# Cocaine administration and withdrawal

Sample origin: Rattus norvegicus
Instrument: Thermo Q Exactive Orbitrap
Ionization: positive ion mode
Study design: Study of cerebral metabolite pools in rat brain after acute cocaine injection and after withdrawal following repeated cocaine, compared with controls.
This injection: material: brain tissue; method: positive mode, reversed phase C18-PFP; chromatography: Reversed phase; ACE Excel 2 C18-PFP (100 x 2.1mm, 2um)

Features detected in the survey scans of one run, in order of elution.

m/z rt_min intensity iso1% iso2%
514.7 0.92 3.4e4 30 -
224.1 0.92 3.0e4 - -
194.2 0.92 2.7e4 - -
154.1 0.93 1.0e5 - -
174.1 0.93 8.5e4 - -
257.1 0.93 6.9e4 - -
416.2 0.93 4.1e4 - -
256.1 0.93 3.8e4 - -
348.2 0.93 3.4e4 27 11
320.2 0.93 3.1e4 27 -
247.2 0.94 2.7e4 - -
207.1 0.94 5.8e4 - -
720.0 0.94 2.6e4 - -
178.0 0.95 7.4e4 - -
216.1 0.95 3.0e4 - -
177.2 0.96 3.6e4 - -
233.1 0.96 3.4e4 - -
486.9 0.96 1.1e5 - -
360.6 0.96 9.9e4 22 -
305.0 0.96 3.2e4 - -
231.1 0.96 2.7e4 - -
388.9 0.96 2.6e4 - -
285.8 0.97 5.5e4 - -
319.0 0.97 3.2e4 - -
648.7 0.98 3.3e4 - -
311.8 0.99 8.9e4 17 -
212.1 0.99 7.4e4 24 -
425.0 0.99 3.8e4 32 -
219.1 0.99 5.0e4 - -
157.2 0.99 5.0e4 - -
265.1 0.99 4.6e4 17 16
238.1 0.99 3.9e4 - -
946.1 1.01 3.7e4 - -
188.0 1.01 2.9e4 - -
217.2 1.02 9.7e4 - -
148.1 1.02 7.9e4 - -
926.8 1.02 6.7e4 56 -
837.5 1.02 4.8e4 43 19
882.0 1.02 3.8e4 52 17
855.5 1.02 3.6e4 - -
